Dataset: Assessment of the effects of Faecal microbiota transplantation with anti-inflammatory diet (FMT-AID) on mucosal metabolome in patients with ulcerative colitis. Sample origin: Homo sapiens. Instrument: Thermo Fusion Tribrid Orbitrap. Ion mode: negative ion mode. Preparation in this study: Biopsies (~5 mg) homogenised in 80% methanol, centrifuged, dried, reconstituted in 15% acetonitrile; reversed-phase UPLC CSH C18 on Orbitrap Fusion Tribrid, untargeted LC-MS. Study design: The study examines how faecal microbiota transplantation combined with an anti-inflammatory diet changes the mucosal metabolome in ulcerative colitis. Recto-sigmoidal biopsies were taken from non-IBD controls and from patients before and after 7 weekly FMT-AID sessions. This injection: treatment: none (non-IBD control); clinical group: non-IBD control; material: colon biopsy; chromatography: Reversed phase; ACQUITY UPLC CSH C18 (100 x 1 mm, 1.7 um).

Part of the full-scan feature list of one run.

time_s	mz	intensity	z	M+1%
215	215.868	1.8e5	-	-
215	228.846	1.3e5	-	-
215	258.916	1.3e5	-	-
215	178.880	1.2e5	-	-
215	371.901	7.9e4	-	-
215	220.814	5.6e4	-	-
215	218.817	5.5e4	-	-
215	157.012	5.4e4	-	-
215	135.902	5.0e4	-	-
215	286.057	4.3e4	-	-
215	136.910	4.0e4	-	-
215	199.805	3.9e4	-	-
215	194.924	3.7e4	-	-
215	290.854	3.7e4	-	-
215	420.842	2.9e4	-	-
215	196.885	2.8e4	-	-
215	236.927	2.7e4	-	-
215	160.976	2.1e4	-	-
215	282.822	2.0e4	-	-
215	244.858	1.9e4	-	-
215	130.983	1.9e4	-	-
215	265.050	1.9e4	-	-
215	208.932	1.8e4	-	-
215	248.887	1.7e4	-	-
215	246.855	1.4e4	-	-
215	286.908	1.3e4	-	-
217	183.848	1.4e5	-	-
217	278.829	1.4e5	-	-
217	280.826	1.0e5	-	-
217	157.872	8.5e4	-	-
217	205.936	5.2e4	-	-
217	304.068	5.2e4	-	-
217	124.007	4.9e4	-	-
217	188.933	3.3e4	-	-
217	299.919	3.0e4	-	-
217	240.872	3.0e4	-	-
217	170.871	3.0e4	-	-
217	277.877	2.8e4	-	-
217	157.863	2.3e4	-	-
217	148.950	1.7e4	-	-
217	212.877	1.6e4	-	-
217	201.067	1.5e4	-	-
217	343.867	1.5e4	-	-
217	283.914	1.4e4	-	-
217	156.925	1.3e4	-	-
217	159.878	1.2e4	-	-
217	292.909	1.2e4	-	-
219	148.061	2.4e5	-	-
219	127.015	5.7e4	-	-
219	316.948	3.9e4	-	-
219	320.886	2.4e4	-	-
219	186.929	2.2e4	-	-
219	241.823	2.2e4	-	-
219	254.927	1.7e4	-	-
219	326.050	1.5e4	-	-
219	195.874	1.5e4	-	-
219	156.030	1.2e4	-	-
220	88.004	4.0e4	-	-
220	193.877	3.4e4	-	-
220	275.906	2.2e4	-	-
220	166.924	2.1e4	-	-
220	159.979	1.9e4	-	-
220	208.852	1.9e4	-	-
222	103.920	5.5e4	-	-
222	426.023	4.6e4	-	-
222	479.000	3.5e4	-	-
222	413.961	3.4e4	-	-
222	366.015	2.7e4	-	-
222	460.995	2.6e4	-	-
222	392.952	2.6e4	-	-
222	312.105	2.5e4	-	-
222	237.930	2.4e4	-	-
222	364.119	2.2e4	-	-
222	175.959	2.0e4	-	-
222	380.083	1.9e4	-	-
224	411.012	1.2e5	-	-
224	266.090	1.2e5	-	-
224	325.073	8.3e4	-	-
224	313.093	5.2e4	-	-
224	390.955	4.8e4	-	-
224	364.067	4.8e4	-	-
224	400.984	3.2e4	-	-
224	113.989	3.0e4	-	-
224	430.039	2.8e4	-	-
224	356.122	2.4e4	-	-
224	342.106	2.4e4	-	-
224	267.045	2.0e4	-	-
224	449.938	1.9e4	-	-
224	428.929	1.6e4	-	-
224	298.886	1.5e4	-	-
225	158.978	1.5e5	-	-
225	180.973	9.4e4	-	-
225	378.098	6.5e4	-	-
225	180.878	5.3e4	-	-
225	363.048	1.2e4	-	-
227	384.033	7.3e4	-	-
227	506.974	2.0e4	-	-
227	452.021	1.9e4	-	-
229	242.944	1.2e5	-	-
229	304.034	2.9e4	-	-
